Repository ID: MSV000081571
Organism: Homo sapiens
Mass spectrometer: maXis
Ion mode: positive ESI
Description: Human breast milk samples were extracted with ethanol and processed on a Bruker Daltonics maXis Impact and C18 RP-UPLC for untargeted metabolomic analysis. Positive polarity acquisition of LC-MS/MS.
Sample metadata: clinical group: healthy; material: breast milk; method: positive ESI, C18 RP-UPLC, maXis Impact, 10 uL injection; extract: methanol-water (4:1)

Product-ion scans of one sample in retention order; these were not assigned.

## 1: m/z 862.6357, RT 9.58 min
| m/z | rel. int. |
|---|---|
| 264.2716 | 100 |
| 520.5130 | 56 |
| 521.5172 | 19 |
| 265.2761 | 19 |
| 236.2398 | 16 |
| 282.2835 | 13 |
| 502.5007 | 11 |
| 252.2726 | 9 |
| 844.6276 | 7 |
| 845.6285 | 5 |

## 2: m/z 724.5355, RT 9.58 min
| m/z | rel. int. |
|---|---|
| 361.2775 | 100 |
| 364.2642 | 22 |
| 362.2848 | 19 |
| 171.1204 | 15 |
| 583.5125 | 12 |
| 117.0932 | 11 |
| 269.2318 | 10 |
| 255.1553 | 9 |
| 359.2075 | 9 |
| 417.2561 | 9 |

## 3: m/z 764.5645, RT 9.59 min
| m/z | rel. int. |
|---|---|
| 184.0751 | 100 |
| 185.0795 | 16 |
| 625.5264 | 16 |
| 175.1345 | 13 |
| 117.0940 | 11 |
| 626.5357 | 8 |
| 623.5071 | 8 |
| 120.9681 | 8 |
| 722.4891 | 8 |
| 233.1803 | 8 |

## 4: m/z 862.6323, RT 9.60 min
| m/z | rel. int. |
|---|---|
| 264.2713 | 100 |
| 520.5148 | 55 |
| 265.2747 | 26 |
| 282.2809 | 22 |
| 521.5153 | 19 |
| 236.2409 | 16 |
| 844.6193 | 10 |
| 502.4999 | 9 |
| 503.5051 | 8 |
| 252.2699 | 8 |

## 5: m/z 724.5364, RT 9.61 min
| m/z | rel. int. |
|---|---|
| 361.2753 | 100 |
| 364.2670 | 35 |
| 362.2812 | 26 |
| 266.2914 | 19 |
| 117.0934 | 17 |
| 262.2565 | 13 |
| 533.3345 | 12 |
| 365.2745 | 11 |
| 133.1031 | 10 |
| 203.1862 | 9 |

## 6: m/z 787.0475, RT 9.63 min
| m/z | rel. int. |
|---|---|
| 184.0755 | 100 |
| 787.0484 | 25 |
| 603.5409 | 14 |
| 604.5464 | 7 |
| 785.5319 | 6 |
| 185.0822 | 6 |
| 447.2942 | 5 |
| 389.2607 | 4 |
| 563.3860 | 4 |
| 505.3401 | 3 |

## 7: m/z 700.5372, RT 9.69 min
| m/z | rel. int. |
|---|---|
| 184.0757 | 100 |
| 337.2757 | 50 |
| 338.2831 | 15 |
| 364.2618 | 12 |
| 266.2871 | 10 |
| 185.0763 | 9 |
| 279.2671 | 6 |
| 339.2882 | 5 |
| 355.0783 | 4 |
| 95.0882 | 4 |

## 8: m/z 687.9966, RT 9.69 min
| m/z | rel. int. |
|---|---|
| 157.1252 | 100 |
| 215.1644 | 43 |
| 115.0775 | 38 |
| 685.4557 | 28 |
| 371.2436 | 26 |
| 233.1764 | 26 |
| 220.1313 | 24 |
| 429.2899 | 24 |
| 184.0739 | 24 |
| 175.0978 | 23 |

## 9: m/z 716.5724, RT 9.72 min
| m/z | rel. int. |
|---|---|
| 264.2708 | 100 |
| 518.4968 | 23 |
| 252.2709 | 17 |
| 265.2744 | 16 |
| 536.5079 | 16 |
| 519.5001 | 11 |
| 282.2803 | 11 |
| 506.4956 | 8 |
| 520.5140 | 7 |
| 698.5659 | 6 |

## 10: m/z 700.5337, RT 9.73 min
| m/z | rel. int. |
|---|---|
| 337.2766 | 100 |
| 184.0746 | 96 |
| 338.2818 | 19 |
| 279.2704 | 14 |
| 264.2697 | 14 |
| 364.2695 | 12 |
| 266.2861 | 7 |
| 185.0762 | 6 |
| 559.5100 | 6 |
| 698.9650 | 5 |

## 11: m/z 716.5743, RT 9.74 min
| m/z | rel. int. |
|---|---|
| 264.2711 | 100 |
| 518.4980 | 24 |
| 252.2716 | 21 |
| 265.2744 | 19 |
| 282.2817 | 16 |
| 536.5088 | 9 |
| 520.5090 | 7 |
| 506.4973 | 7 |
| 519.5002 | 7 |
| 253.2731 | 5 |

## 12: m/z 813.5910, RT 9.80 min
| m/z | rel. int. |
|---|---|
| 184.0768 | 100 |
| 117.0932 | 70 |
| 175.1341 | 56 |
| 447.2938 | 47 |
| 505.3349 | 44 |
| 233.1755 | 42 |
| 563.3796 | 37 |
| 291.2205 | 35 |
| 313.2023 | 28 |
| 390.2580 | 26 |

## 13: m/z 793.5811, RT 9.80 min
| m/z | rel. int. |
|---|---|
| 651.5408 | 100 |
| 652.5458 | 51 |
| 175.1329 | 44 |
| 117.0935 | 20 |
| 131.0895 | 18 |
| 121.0647 | 14 |
| 157.1254 | 13 |
| 653.5506 | 11 |
| 341.3194 | 11 |
| 606.5555 | 10 |

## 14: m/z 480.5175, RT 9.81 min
| m/z | rel. int. |
|---|---|
| 480.5187 | 100 |
| 256.2656 | 10 |
| 337.2808 | 7 |
| 114.0983 | 5 |
| 257.2757 | 4 |
| 185.0297 | 4 |
| 228.2335 | 4 |
| 338.2949 | 3 |
| 284.2950 | 3 |
| 271.0550 | 3 |

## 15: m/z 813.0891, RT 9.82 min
| m/z | rel. int. |
|---|---|
| 184.0748 | 100 |
| 621.4219 | 53 |
| 505.3455 | 47 |
| 679.4703 | 38 |
| 157.1223 | 36 |
| 389.2569 | 35 |
| 233.1763 | 31 |
| 447.2945 | 29 |
| 175.1342 | 29 |
| 622.4434 | 28 |

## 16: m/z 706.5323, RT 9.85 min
| m/z | rel. int. |
|---|---|
| 184.0746 | 100 |
| 157.1229 | 29 |
| 215.1660 | 17 |
| 117.0943 | 14 |
| 679.4646 | 13 |
| 133.0877 | 12 |
| 168.1083 | 12 |
| 175.1325 | 11 |
| 429.2815 | 10 |
| 233.1827 | 10 |

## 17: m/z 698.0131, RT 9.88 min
| m/z | rel. int. |
|---|---|
| 264.2710 | 100 |
| 337.2756 | 27 |
| 282.2810 | 15 |
| 265.2757 | 15 |
| 520.5143 | 11 |
| 184.0766 | 9 |
| 252.2705 | 7 |
| 502.5001 | 5 |
| 266.2881 | 5 |
| 682.5692 | 4 |

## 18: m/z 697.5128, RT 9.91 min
| m/z | rel. int. |
|---|---|
| 264.2709 | 100 |
| 520.5110 | 12 |
| 337.2782 | 12 |
| 265.2737 | 10 |
| 282.2833 | 9 |
| 252.2712 | 7 |
| 682.5637 | 5 |
| 236.2394 | 4 |
| 502.5060 | 4 |

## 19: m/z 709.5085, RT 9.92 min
| m/z | rel. int. |
|---|---|
| 157.1244 | 100 |
| 184.0779 | 31 |
| 233.1760 | 28 |
| 215.1677 | 18 |
| 117.0941 | 17 |
| 115.0760 | 17 |
| 411.2787 | 16 |
| 429.3002 | 14 |
| 175.1346 | 14 |
| 177.1148 | 13 |

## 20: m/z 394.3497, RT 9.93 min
| m/z | rel. int. |
|---|---|
| 394.3495 | 100 |
| 134.0990 | 17 |
| 322.2549 | 6 |
| 323.2610 | 3 |
| 133.0883 | 2 |
| 108.0954 | 1 |
| 355.2539 | 1 |
| 184.0730 | 1 |
| 282.2404 | 1 |
| 149.0360 | 1 |

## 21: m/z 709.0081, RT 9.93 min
| m/z | rel. int. |
|---|---|
| 157.1248 | 100 |
| 184.0758 | 53 |
| 115.0765 | 22 |
| 429.2843 | 19 |
| 133.0877 | 15 |
| 371.2501 | 14 |
| 233.1791 | 14 |
| 215.1654 | 12 |
| 487.3227 | 12 |
| 117.0934 | 11 |

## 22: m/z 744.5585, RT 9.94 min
| m/z | rel. int. |
|---|---|
| 601.5244 | 100 |
| 603.5342 | 92 |
| 602.5262 | 54 |
| 604.5441 | 43 |
| 605.5503 | 28 |
| 265.2547 | 14 |
| 621.4236 | 14 |
| 184.0757 | 13 |
| 117.0910 | 11 |
| 264.2703 | 10 |

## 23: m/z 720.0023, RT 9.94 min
| m/z | rel. int. |
|---|---|
| 720.0006 | 100 |
| 538.5227 | 42 |
| 184.0735 | 13 |
| 285.2972 | 13 |
| 284.2985 | 12 |
| 264.2681 | 10 |
| 266.2902 | 8 |
| 157.1204 | 8 |
| 539.5254 | 8 |
| 557.5338 | 8 |

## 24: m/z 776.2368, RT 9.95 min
| m/z | rel. int. |
|---|---|
| 355.0748 | 100 |
| 359.0336 | 61 |
| 299.0640 | 56 |
| 223.0627 | 34 |
| 285.0119 | 29 |
| 360.0364 | 27 |
| 371.1058 | 23 |
| 356.0762 | 23 |
| 225.0457 | 21 |
| 373.0866 | 20 |

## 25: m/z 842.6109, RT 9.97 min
| m/z | rel. int. |
|---|---|
| 505.3427 | 100 |
| 233.1765 | 77 |
| 175.1365 | 73 |
| 679.4624 | 70 |
| 680.4608 | 64 |
| 291.2156 | 60 |
| 186.1238 | 54 |
| 795.5565 | 52 |
| 117.0937 | 48 |
| 737.5068 | 46 |

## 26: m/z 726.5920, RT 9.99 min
| m/z | rel. int. |
|---|---|
| 262.2555 | 100 |
| 337.2769 | 46 |
| 264.2675 | 33 |
| 263.2542 | 29 |
| 280.2690 | 22 |
| 708.5815 | 17 |
| 546.5253 | 16 |
| 250.2584 | 15 |
| 390.2770 | 9 |
| 528.5153 | 9 |

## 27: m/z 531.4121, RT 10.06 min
| m/z | rel. int. |
|---|---|
| 105.0015 | 100 |
| 177.0241 | 13 |
| 251.0508 | 11 |
| 419.2339 | 10 |
| 363.1773 | 8 |
| 209.1166 | 7 |
| 297.2902 | 6 |
| 213.1380 | 6 |
| 117.9572 | 6 |
| 233.1629 | 6 |

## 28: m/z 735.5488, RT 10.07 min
| m/z | rel. int. |
|---|---|
| 157.1245 | 100 |
| 115.0770 | 18 |
| 117.0922 | 17 |
| 215.1637 | 15 |
| 175.1375 | 14 |
| 184.0742 | 13 |
| 233.1750 | 12 |
| 99.0820 | 10 |
| 719.8990 | 10 |
| 371.2425 | 9 |

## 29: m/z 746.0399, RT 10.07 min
| m/z | rel. int. |
|---|---|
| 603.5393 | 100 |
| 605.5535 | 57 |
| 604.5516 | 55 |
| 157.1259 | 39 |
| 115.0751 | 32 |
| 602.5232 | 30 |
| 233.1778 | 26 |
| 621.4136 | 23 |
| 606.5569 | 20 |
| 601.5410 | 17 |

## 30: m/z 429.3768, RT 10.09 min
| m/z | rel. int. |
|---|---|
| 165.0923 | 100 |
| 205.1241 | 17 |
| 177.0901 | 17 |
| 429.3745 | 17 |
| 191.1125 | 17 |
| 137.0988 | 12 |
| 163.1116 | 12 |
| 166.0982 | 11 |
| 167.0733 | 11 |
| 219.1383 | 11 |

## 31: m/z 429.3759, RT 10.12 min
| m/z | rel. int. |
|---|---|
| 165.0923 | 100 |
| 163.1117 | 28 |
| 205.1262 | 21 |
| 149.0979 | 21 |
| 177.0931 | 19 |
| 166.0953 | 14 |
| 429.3722 | 14 |
| 175.1122 | 11 |
| 137.0978 | 10 |
| 191.1075 | 10 |

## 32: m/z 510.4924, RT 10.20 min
| m/z | rel. int. |
|---|---|
| 264.2699 | 100 |
| 282.2798 | 20 |
| 236.2397 | 16 |
| 265.2723 | 13 |
| 252.2705 | 13 |
| 336.8116 | 3 |

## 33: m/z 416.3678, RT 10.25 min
| m/z | rel. int. |
|---|---|
| 151.0771 | 100 |
| 416.3685 | 32 |
| 191.1087 | 29 |
| 150.0698 | 24 |
| 152.0843 | 17 |
| 177.0904 | 7 |
| 123.0831 | 5 |
| 205.1243 | 3 |

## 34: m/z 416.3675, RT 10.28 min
| m/z | rel. int. |
|---|---|
| 151.0766 | 100 |
| 191.1082 | 32 |
| 416.3678 | 21 |
| 150.0685 | 19 |
| 152.0817 | 13 |
| 177.0934 | 8 |
| 192.1118 | 4 |
| 164.0851 | 4 |
| 123.0802 | 3 |

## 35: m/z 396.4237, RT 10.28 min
| m/z | rel. int. |
|---|---|
| 396.4226 | 100 |
| 144.1392 | 18 |
| 394.3506 | 11 |
| 172.1685 | 8 |
| 228.2403 | 6 |
| 213.0463 | 5 |
| 134.1035 | 4 |
| 139.0949 | 4 |
| 214.0918 | 3 |
| 193.0060 | 3 |

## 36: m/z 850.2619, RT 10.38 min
| m/z | rel. int. |
|---|---|
| 355.0737 | 100 |
| 299.0660 | 64 |
| 371.1026 | 50 |
| 359.0307 | 42 |
| 356.0723 | 41 |
| 223.0686 | 40 |
| 357.0743 | 40 |
| 429.0913 | 31 |
| 225.0576 | 19 |
| 373.0847 | 17 |

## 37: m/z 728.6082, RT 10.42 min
| m/z | rel. int. |
|---|---|
| 264.2716 | 100 |
| 548.5378 | 25 |
| 282.2788 | 19 |
| 710.6025 | 17 |
| 283.2822 | 17 |
| 265.2680 | 14 |
| 252.2762 | 12 |
| 337.2752 | 11 |
| 549.5421 | 7 |
| 532.5565 | 7 |

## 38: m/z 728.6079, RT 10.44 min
| m/z | rel. int. |
|---|---|
| 264.2693 | 100 |
| 548.5403 | 17 |
| 177.1122 | 13 |
| 265.2738 | 13 |
| 252.2766 | 12 |
| 133.0875 | 12 |
| 282.2790 | 10 |
| 710.5882 | 8 |
| 236.2391 | 6 |
| 266.2782 | 6 |

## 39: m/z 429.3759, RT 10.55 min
| m/z | rel. int. |
|---|---|
| 165.0925 | 100 |
| 205.1240 | 18 |
| 164.0849 | 16 |
| 191.1082 | 15 |
| 177.0938 | 13 |
| 163.1133 | 11 |
| 166.0958 | 8 |
| 149.0974 | 7 |
| 219.1386 | 6 |
| 429.3767 | 6 |

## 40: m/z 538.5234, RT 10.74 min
| m/z | rel. int. |
|---|---|
| 264.2706 | 100 |
| 282.2809 | 26 |
| 265.2754 | 19 |
| 236.2393 | 12 |
| 252.2719 | 10 |
| 237.2438 | 5 |
| 283.2862 | 5 |
| 520.5126 | 4 |
| 253.2763 | 3 |

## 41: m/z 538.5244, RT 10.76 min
| m/z | rel. int. |
|---|---|
| 264.2707 | 100 |
| 236.2378 | 22 |
| 265.2733 | 16 |
| 282.2806 | 15 |
| 252.2699 | 13 |
| 283.2820 | 6 |
| 224.2372 | 4 |
| 254.2492 | 3 |

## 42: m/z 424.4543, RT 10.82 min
| m/z | rel. int. |
|---|---|
| 424.4540 | 100 |
| 200.2015 | 12 |
| 256.2660 | 7 |
| 152.9921 | 4 |
| 165.9716 | 4 |
| 201.2115 | 3 |
| 265.0658 | 3 |
| 193.0209 | 3 |
| 97.1047 | 3 |
| 172.1848 | 3 |

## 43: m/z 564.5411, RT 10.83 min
| m/z | rel. int. |
|---|---|
| 262.2542 | 100 |
| 264.2701 | 21 |
| 250.2488 | 18 |
| 263.2600 | 17 |
| 282.2810 | 15 |
| 280.2648 | 6 |
| 310.3124 | 5 |
| 436.1857 | 5 |
| 241.0290 | 5 |
| 236.2425 | 4 |

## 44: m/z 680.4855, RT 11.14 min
| m/z | rel. int. |
|---|---|
| 551.3347 | 100 |
| 495.2673 | 61 |
| 496.2737 | 45 |
| 552.3340 | 39 |
| 607.3990 | 38 |
| 663.4532 | 26 |
| 439.2180 | 15 |
| 608.4030 | 15 |
| 609.3931 | 12 |
| 664.4615 | 11 |

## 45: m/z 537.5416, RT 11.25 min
| m/z | rel. int. |
|---|---|
| 282.2826 | 100 |
| 283.2882 | 29 |
| 281.2975 | 16 |
| 299.3095 | 14 |
| 254.2528 | 4 |

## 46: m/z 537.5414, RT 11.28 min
| m/z | rel. int. |
|---|---|
| 282.2810 | 100 |
| 281.2965 | 25 |
| 283.2841 | 22 |
| 299.3080 | 21 |
| 300.3135 | 7 |
| 537.5397 | 5 |
| 254.2550 | 5 |
| 97.1096 | 3 |

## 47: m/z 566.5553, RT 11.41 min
| m/z | rel. int. |
|---|---|
| 264.2714 | 100 |
| 282.2831 | 23 |
| 265.2785 | 14 |
| 252.2674 | 10 |
| 283.2789 | 5 |
| 236.2327 | 5 |
| 133.9795 | 4 |
| 254.2495 | 4 |
| 564.5242 | 4 |
| 93.0741 | 3 |

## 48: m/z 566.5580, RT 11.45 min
| m/z | rel. int. |
|---|---|
| 264.2719 | 100 |
| 282.2813 | 25 |
| 265.2753 | 19 |
| 252.2756 | 8 |
| 548.5345 | 8 |
| 107.0879 | 6 |
| 224.2407 | 5 |
| 371.1131 | 5 |
| 147.9603 | 4 |
| 250.2581 | 4 |
